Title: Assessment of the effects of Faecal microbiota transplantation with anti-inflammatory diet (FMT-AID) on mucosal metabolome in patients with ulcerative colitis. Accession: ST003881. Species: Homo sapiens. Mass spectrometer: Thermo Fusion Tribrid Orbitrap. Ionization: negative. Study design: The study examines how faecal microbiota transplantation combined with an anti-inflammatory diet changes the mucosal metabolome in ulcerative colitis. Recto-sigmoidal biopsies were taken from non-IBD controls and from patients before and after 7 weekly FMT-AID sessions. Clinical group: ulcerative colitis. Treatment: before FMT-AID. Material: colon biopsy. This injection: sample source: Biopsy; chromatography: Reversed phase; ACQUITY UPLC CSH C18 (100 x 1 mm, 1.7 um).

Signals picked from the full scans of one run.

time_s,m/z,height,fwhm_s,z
425,446.2090,1.8e4,9,-
426,210.0411,7.1e4,45,-
426,784.4964,4.7e4,9,-
426,146.9234,4.1e4,17,-
426,327.0730,4.0e4,33,-
426,623.2524,1.9e4,7,-
426,632.2264,1.7e4,19,-
426,515.2850,1.4e4,10,-
428,524.2741,3.9e4,5,-
428,358.1993,3.4e4,16,-
428,614.3538,3.4e4,9,-
428,683.2820,1.6e4,7,-
428,605.2232,1.5e4,14,-
428,349.9075,1.2e4,80,-
430,154.0147,1.1e5,9,-
430,259.1305,3.0e4,9,-
430,668.8805,2.9e4,7,-
430,585.3999,2.9e4,9,-
430,912.5556,2.7e4,7,-
430,273.0922,2.0e4,9,-
430,148.0405,1.7e4,43,-
431,224.0568,5.8e4,40,-
431,613.2283,2.4e4,10,-
431,330.2043,2.3e4,9,-
431,652.2970,1.8e4,9,-
431,357.0900,1.7e4,108,-
433,602.3177,7.0e4,10,1
433,659.7471,2.7e4,5,-
433,630.7345,2.7e4,7,-
433,903.4246,1.8e4,7,-
433,406.1364,1.4e4,139,-
433,131.9515,1.3e4,115,-
433,85.9465,1.2e4,47,-
433,191.9190,1.2e4,43,-
435,394.1630,2.3e5,12,1
435,151.0401,4.3e4,10,-
435,432.1934,2.7e4,9,-
435,688.8163,2.6e4,7,-
435,462.1509,1.8e4,7,-
435,139.0070,1.4e4,85,-
435,153.8687,1.3e4,36,-
437,586.2534,1.5e5,7,2
437,256.0767,1.2e5,12,1
437,831.9299,5.8e4,7,2
437,309.1077,4.5e4,9,-
437,454.1667,3.1e4,9,-
437,401.2417,2.4e4,16,-
437,304.1157,2.2e4,7,-
437,732.8379,1.6e4,46,-
438,373.2103,1.1e5,10,1
438,401.2053,5.0e4,10,-
438,694.8240,2.4e4,7,-
440,735.3817,1.8e5,9,2
440,731.8347,5.2e4,40,2
440,560.2592,2.8e4,7,-
440,609.2546,2.5e4,7,-
440,588.2836,2.2e4,7,-
440,233.0071,2.0e4,12,-
442,528.2303,8.8e4,10,1
442,504.2303,6.2e4,7,-
442,496.2190,5.9e4,10,-
442,260.0967,5.1e4,7,-
442,523.2386,4.6e4,10,-
442,738.3514,3.5e4,5,-
442,257.1036,2.7e4,7,-
442,560.1684,2.7e4,7,-
442,213.9942,2.4e4,12,-
442,465.2004,2.0e4,9,-
442,498.2165,1.7e4,7,-
444,746.3396,6.4e4,9,1
444,786.4030,5.7e4,7,-
444,696.3599,5.0e4,9,-
444,509.2268,4.5e4,7,-
444,703.3370,4.4e4,7,-
444,662.3888,3.4e4,7,2
444,729.3816,1.8e4,9,-
444,225.0080,1.7e4,14,-
445,602.2238,8.7e4,9,2
445,502.2534,7.8e4,9,-
445,740.3498,5.3e4,7,-
445,199.0590,5.0e4,12,-
445,781.8674,4.2e4,7,2
445,803.4052,3.4e4,9,-
445,573.7128,2.9e4,7,-
445,200.0389,2.8e4,28,-
445,172.0405,2.3e4,17,-
445,415.2210,1.7e4,24,-
445,204.0669,1.5e4,17,-
445,276.9690,1.4e4,38,-
447,495.2112,1.6e5,9,-
447,241.0657,1.2e5,19,1
447,220.0175,6.7e4,7,-
447,150.0561,5.7e4,50,-
447,262.0339,5.5e4,47,-
447,922.4671,2.1e4,7,-
447,359.1114,2.0e4,9,-
447,216.0493,1.9e4,10,-
447,293.9718,1.8e4,47,-
447,631.2758,1.7e4,7,-
447,252.0051,1.5e4,26,-
